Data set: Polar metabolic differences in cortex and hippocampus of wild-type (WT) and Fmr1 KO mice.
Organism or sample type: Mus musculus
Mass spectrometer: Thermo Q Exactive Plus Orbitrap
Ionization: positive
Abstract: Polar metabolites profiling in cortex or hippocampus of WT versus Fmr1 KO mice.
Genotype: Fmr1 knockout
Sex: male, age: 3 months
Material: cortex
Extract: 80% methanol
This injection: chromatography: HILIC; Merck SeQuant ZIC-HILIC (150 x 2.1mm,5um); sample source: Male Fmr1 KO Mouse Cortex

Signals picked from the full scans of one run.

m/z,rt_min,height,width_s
168.065,3.90,1.3e6,22
150.055,3.92,1.5e6,9
372.077,3.99,9.8e5,47
268.116,4.07,2.1e6,29
479.191,4.07,1.9e6,42
171.149,4.09,4.5e6,10
74.097,4.09,4.2e6,20
113.108,4.09,1.7e6,16
144.982,4.11,3.7e6,6
162.112,4.11,3.0e6,22
123.055,4.11,2.9e6,16
155.154,4.11,1.9e6,14
146.980,4.11,1.7e6,6
104.107,4.11,7.4e5,14
88.076,4.14,3.2e6,22
268.084,4.14,8.6e5,37
268.104,4.19,3.3e8,34
269.101,4.19,4.5e6,34
272.096,4.19,1.3e6,29
294.100,4.19,9.2e5,35
119.035,4.19,6.9e5,39
162.112,4.21,4.0e6,6
74.097,4.31,5.2e6,13
178.123,4.33,1.1e7,79
157.079,4.40,2.8e6,9
98.985,4.40,1.1e6,37
162.112,4.43,5.0e6,19
191.048,4.45,9.1e5,19
136.062,4.47,4.5e7,43
88.076,4.47,3.3e6,14
120.081,4.47,2.4e6,7
141.066,4.47,1.0e6,7
74.097,4.50,1.2e7,10
158.096,4.50,8.7e6,6
118.086,4.50,8.2e6,134
171.149,4.50,8.2e6,56
144.982,4.50,5.2e6,6
155.154,4.50,4.0e6,6
123.055,4.50,2.8e6,19
215.154,4.50,2.8e6,6
111.092,4.50,2.7e6,6
199.180,4.50,2.6e6,12
146.980,4.50,2.3e6,7
104.107,4.50,2.2e6,6
185.111,4.50,1.7e6,6
179.126,4.50,1.4e6,69
139.123,4.50,1.1e6,63
172.112,4.50,9.7e5,6
100.112,4.50,8.5e5,207
137.059,4.50,8.5e5,42
114.128,4.50,7.5e5,6
279.093,4.50,7.1e5,6
88.076,4.57,2.9e6,9
115.070,4.62,1.7e6,10
220.118,4.64,4.1e7,33
202.107,4.64,2.0e6,35
98.985,4.64,1.0e6,60
103.055,4.64,7.7e5,9
242.100,4.67,2.2e6,20
184.097,4.67,9.5e5,32
141.066,4.69,3.7e6,13
114.066,4.71,5.0e7,19
218.139,4.71,2.5e7,33
74.097,4.71,8.5e6,6
144.982,4.71,7.0e6,4
88.076,4.71,3.9e6,6
146.980,4.71,3.1e6,4
158.096,4.71,2.6e6,6
121.084,4.71,1.3e6,10
166.072,4.71,1.2e6,20
242.158,4.71,1.1e6,36
104.107,4.71,8.1e5,6
103.956,4.71,7.6e5,7
155.154,4.74,3.1e6,6
215.154,4.74,2.6e6,6
123.055,4.74,2.6e6,30
185.111,4.74,1.6e6,6
245.149,4.74,8.8e5,37
279.093,4.74,7.2e5,6
171.076,4.81,9.0e5,35
241.154,4.86,7.3e6,36
103.055,4.86,3.2e6,16
88.076,4.86,3.1e6,13
120.081,4.88,3.7e7,16
166.086,4.88,3.5e7,13
212.095,4.88,1.9e7,123
234.077,4.88,3.0e6,23
171.113,4.88,2.1e6,245
229.155,4.88,2.1e6,33
158.118,4.88,1.9e6,25
95.061,4.88,1.2e6,20
118.065,4.88,9.8e5,17
102.055,4.91,1.7e6,7
113.035,4.95,3.7e6,19
250.051,4.95,1.1e6,27
132.102,4.98,1.2e6,6
144.982,4.98,9.7e5,7
141.066,5.00,5.9e6,26
95.061,5.00,1.5e6,14
158.081,5.00,7.3e5,36
113.108,5.03,2.2e6,29
86.097,5.03,1.6e6,7
180.032,5.05,2.0e6,22
88.076,5.07,3.2e6,10
138.043,5.07,1.6e6,9
113.108,5.12,2.4e6,11
112.051,5.15,4.3e6,11
182.104,5.15,1.4e6,23
144.102,5.17,2.5e6,11
137.041,5.17,1.2e6,19
137.046,5.22,1.7e8,20
262.165,5.22,3.7e6,33
162.076,5.22,2.0e6,9
113.108,5.24,2.1e6,7
148.097,5.26,6.4e7,26
102.092,5.26,6.2e6,27
102.055,5.26,4.2e6,24
138.043,5.26,2.6e6,11
175.002,5.26,1.8e6,24
295.066,5.26,1.7e6,20
284.135,5.26,6.6e5,21
88.076,5.29,3.0e6,16
85.029,5.29,9.9e5,13
159.028,5.31,7.8e6,26
112.051,5.34,4.2e6,24
268.140,5.34,7.0e5,20
132.102,5.36,1.2e7,24
144.102,5.36,4.4e6,18
204.131,5.38,9.2e5,34
102.055,5.41,1.9e6,6
427.108,5.45,1.0e6,13
74.097,5.48,4.0e6,17
204.133,5.48,1.3e6,30
85.029,5.50,1.9e6,13
145.049,5.50,9.0e5,17
162.076,5.53,3.5e6,20
205.120,5.55,7.3e5,14
204.123,5.57,2.0e8,28
85.029,5.57,2.0e6,10
113.108,5.60,2.4e6,21
162.076,5.64,4.2e6,10
137.040,5.69,1.1e6,9
198.087,5.69,7.2e5,21
652.256,5.69,6.7e5,7
86.097,5.72,6.4e6,11
138.043,5.72,2.6e6,9
219.097,5.72,2.0e6,14
137.046,5.74,2.0e8,10
133.032,5.74,4.1e6,7
537.168,5.76,3.1e6,19
560.154,5.76,1.8e6,27
110.035,5.76,9.7e5,19
119.035,5.76,7.4e5,20
118.086,5.79,7.3e7,23
269.088,5.79,2.0e7,22
138.049,5.79,1.1e7,16
248.149,5.79,3.3e6,24
138.043,5.79,3.0e6,13
137.040,5.79,1.4e6,16
137.050,5.79,1.3e6,17
141.066,5.81,1.4e6,14
314.146,5.81,8.3e5,23
559.150,5.83,8.2e6,27
104.107,5.83,6.6e5,6
86.097,5.86,4.3e6,10
123.055,5.86,2.8e6,88
137.051,5.86,1.3e6,20
575.124,5.86,1.1e6,27
150.058,5.88,1.8e7,19
212.095,5.88,1.5e7,133
133.032,5.88,6.8e6,14
307.044,5.88,5.5e6,34
113.108,5.88,2.6e6,21
214.091,5.88,7.0e5,131
104.053,5.91,2.1e6,19
473.178,5.91,1.1e6,17
652.385,5.91,6.9e5,6
146.060,5.93,7.0e5,19
188.071,5.95,1.2e7,19
291.070,5.95,7.1e6,36
205.097,5.95,6.0e6,19
213.098,5.98,1.2e6,134
84.045,6.00,2.0e6,33
189.087,6.03,1.0e7,22
130.050,6.03,6.5e6,29
88.076,6.03,3.1e6,12
113.108,6.03,2.9e6,13
172.060,6.03,2.2e6,23
512.174,6.03,1.3e6,19
211.069,6.03,9.4e5,19
201.087,6.05,2.3e6,23
157.079,6.05,1.6e6,6
138.055,6.10,2.5e7,16
158.096,6.10,2.3e6,6
215.154,6.10,1.5e6,7
185.111,6.10,1.3e6,6
155.154,6.10,1.3e6,7
113.000,6.12,2.0e6,12
245.161,6.12,1.5e6,23
179.048,6.15,9.7e5,29
